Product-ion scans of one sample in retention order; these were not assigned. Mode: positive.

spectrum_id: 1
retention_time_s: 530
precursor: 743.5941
#	m/z	RelativeIntensity
1	569.2726	1.00
2	713.2804	0.34
3	570.2166	0.26
4	569.7484	0.24
5	725.2510	0.17
6	383.1675	0.12
7	714.3686	0.12
8	542.2697	0.11
9	539.1442	0.09
10	551.1808	0.09
11	568.3036	0.08
12	395.1177	0.07
13	726.1266	0.07
14	560.3008	0.07
15	567.2161	0.06
16	542.7981	0.06
17	708.2779	0.05
18	393.0829	0.05
19	540.2549	0.05
20	541.1355	0.05
21	509.1637	0.05
22	734.5225	0.04
//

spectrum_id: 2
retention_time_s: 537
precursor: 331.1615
#	m/z	RelativeIntensity
1	313.1737	1.00
2	295.1563	0.53
3	189.1494	0.18
4	311.2111	0.15
5	191.1703	0.15
6	221.1148	0.12
7	223.1075	0.11
8	277.1526	0.10
9	314.1684	0.09
10	203.0952	0.09
11	187.1663	0.08
12	149.1883	0.08
13	147.0526	0.07
14	239.1373	0.06
15	201.1455	0.06
16	121.1295	0.06
17	253.1191	0.06
18	273.1715	0.06
19	267.2690	0.06
20	293.1049	0.06
21	271.1162	0.05
22	296.1654	0.05
//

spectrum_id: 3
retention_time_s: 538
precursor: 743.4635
#	m/z	RelativeIntensity
1	381.1829	1.00
2	383.1835	0.42
3	713.2958	0.35
4	382.1586	0.18
5	569.1896	0.16
6	318.2818	0.15
7	725.1956	0.13
8	539.1996	0.12
9	714.2957	0.11
10	369.1509	0.11
11	724.2552	0.11
12	683.3195	0.10
13	723.0661	0.08
14	695.2612	0.08
15	726.1181	0.07
16	384.0458	0.07
17	702.0972	0.06
18	725.4504	0.06
19	708.1265	0.06
20	540.1785	0.05
21	723.3794	0.05
22	500.4467	0.04
//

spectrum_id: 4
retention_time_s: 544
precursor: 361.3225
#	m/z	RelativeIntensity
1	311.1459	1.00
2	325.1581	0.81
3	343.1602	0.56
4	293.1483	0.36
5	329.1809	0.34
6	312.1782	0.21
7	283.1803	0.21
8	189.1283	0.14
9	301.1530	0.13
10	326.1861	0.11
11	251.0835	0.10
12	191.0969	0.10
13	187.1267	0.09
14	201.1344	0.09
15	297.1937	0.08
16	295.1810	0.08
17	284.1472	0.08
18	294.2117	0.08
19	275.1483	0.07
20	315.1958	0.06
21	265.2630	0.06
22	330.2036	0.05
//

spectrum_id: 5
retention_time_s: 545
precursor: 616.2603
#	m/z	RelativeIntensity
1	599.1198	1.00
2	597.9602	0.84
3	597.0902	0.73
4	600.0679	0.42
5	598.1376	0.26
6	579.2026	0.22
7	581.1407	0.21
8	284.9930	0.20
9	201.1230	0.15
10	523.2936	0.14
11	580.0750	0.14
12	375.9462	0.14
13	383.1372	0.14
14	569.2076	0.13
15	597.2961	0.13
16	483.1580	0.13
17	499.2222	0.12
18	598.3499	0.12
19	552.1317	0.12
20	583.0660	0.12
21	559.1562	0.11
22	329.2089	0.11
//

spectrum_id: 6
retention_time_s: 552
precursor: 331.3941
#	m/z	RelativeIntensity
1	313.1688	1.00
2	295.1658	0.59
3	314.1928	0.23
4	296.1947	0.16
5	189.1744	0.15
6	221.0899	0.08
7	191.1222	0.08
8	277.1485	0.08
9	187.1286	0.06
10	267.1732	0.05
11	237.1738	0.04
12	275.1254	0.04
13	201.1495	0.04
14	239.1235	0.04
15	257.1310	0.04
16	161.0824	0.04
17	163.0566	0.04
18	235.1451	0.04
19	149.1461	0.03
20	253.2324	0.03
21	121.1498	0.03
22	223.1324	0.03
//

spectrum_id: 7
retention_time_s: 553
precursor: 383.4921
#	m/z	RelativeIntensity
1	192.9966	1.00
2	366.2354	0.38
3	365.1443	0.33
4	176.9983	0.25
5	338.0152	0.16
6	296.0901	0.15
7	229.1666	0.14
8	196.9902	0.09
9	194.0150	0.08
10	329.1339	0.07
11	305.1155	0.07
12	313.1557	0.06
13	336.0608	0.06
14	241.2407	0.06
15	283.1718	0.05
16	231.0075	0.05
17	364.7406	0.05
18	348.0533	0.05
19	356.1469	0.05
20	170.0530	0.04
21	221.0533	0.04
22	283.9594	0.04
//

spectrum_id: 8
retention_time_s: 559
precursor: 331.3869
#	m/z	RelativeIntensity
1	313.1861	1.00
2	295.1629	0.73
3	314.1486	0.27
4	296.1532	0.16
5	189.1465	0.14
6	277.1464	0.12
7	187.0947	0.10
8	223.0642	0.06
9	191.1732	0.05
10	201.0996	0.05
11	285.1445	0.05
12	267.1193	0.05
13	253.1749	0.04
14	185.0050	0.04
15	147.0139	0.04
16	221.0414	0.04
17	149.1078	0.04
18	145.1170	0.03
19	203.0848	0.03
20	161.1124	0.03
21	239.1267	0.03
22	197.1906	0.03
//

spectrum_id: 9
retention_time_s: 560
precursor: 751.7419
#	m/z	RelativeIntensity
1	593.2891	1.00
2	594.2969	0.36
3	435.3035	0.26
4	733.3203	0.22
5	575.2870	0.12
6	436.3159	0.10
7	595.2479	0.07
8	576.2845	0.05
9	734.3644	0.05
10	610.2589	0.04
11	591.2981	0.04
12	453.3353	0.04
13	715.3435	0.03
14	611.3081	0.03
15	716.2655	0.03
16	592.2617	0.02
17	371.2356	0.02
18	372.2375	0.02
19	609.0947	0.02
//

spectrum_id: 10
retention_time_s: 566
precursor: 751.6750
#	m/z	RelativeIntensity
1	593.3165	1.00
2	594.2889	0.41
3	435.3027	0.29
4	733.3635	0.26
5	575.3287	0.20
6	436.3221	0.14
7	734.3427	0.11
8	595.2520	0.10
9	576.3169	0.09
10	591.3213	0.04
11	609.2860	0.04
12	731.2601	0.04
13	611.2990	0.03
14	735.3297	0.03
15	715.3706	0.03
16	437.3976	0.02
17	716.3112	0.02
18	577.2814	0.02
19	387.2608	0.02
20	371.2174	0.02
//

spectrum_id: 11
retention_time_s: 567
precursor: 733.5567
#	m/z	RelativeIntensity
1	593.3159	1.00
2	575.3097	0.71
3	435.3314	0.40
4	594.3374	0.34
5	715.3106	0.29
6	576.2971	0.23
7	716.3872	0.14
8	436.3160	0.13
9	699.0138	0.12
10	595.2717	0.11
11	731.3370	0.10
12	713.2634	0.08
13	283.0291	0.08
14	577.3732	0.07
15	426.9954	0.07
16	714.2723	0.06
17	591.2833	0.05
18	717.3168	0.05
19	387.2198	0.04
20	369.1685	0.04
21	573.3824	0.04
22	401.1964	0.03
//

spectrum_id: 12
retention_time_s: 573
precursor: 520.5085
#	m/z	RelativeIntensity
1	184.0432	1.00
2	502.3035	0.84
3	503.2887	0.21
4	185.0388	0.05
//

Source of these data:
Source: Fungi
MS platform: amaZon X
Preparation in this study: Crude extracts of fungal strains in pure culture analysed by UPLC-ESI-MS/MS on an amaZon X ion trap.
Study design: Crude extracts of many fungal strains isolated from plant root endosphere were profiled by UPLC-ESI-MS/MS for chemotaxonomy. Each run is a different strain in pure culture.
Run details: material: crude extract of pure fungal culture; method: UPLC-ESI-MS/MS, amaZon X; setting: root endosphere isolate
Data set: Metabolomics-based chemotaxonomy of root endophytic fungi - UPLC-ESI-MS/MS dataset
Keywords: Endophytes, Fungi
MassIVE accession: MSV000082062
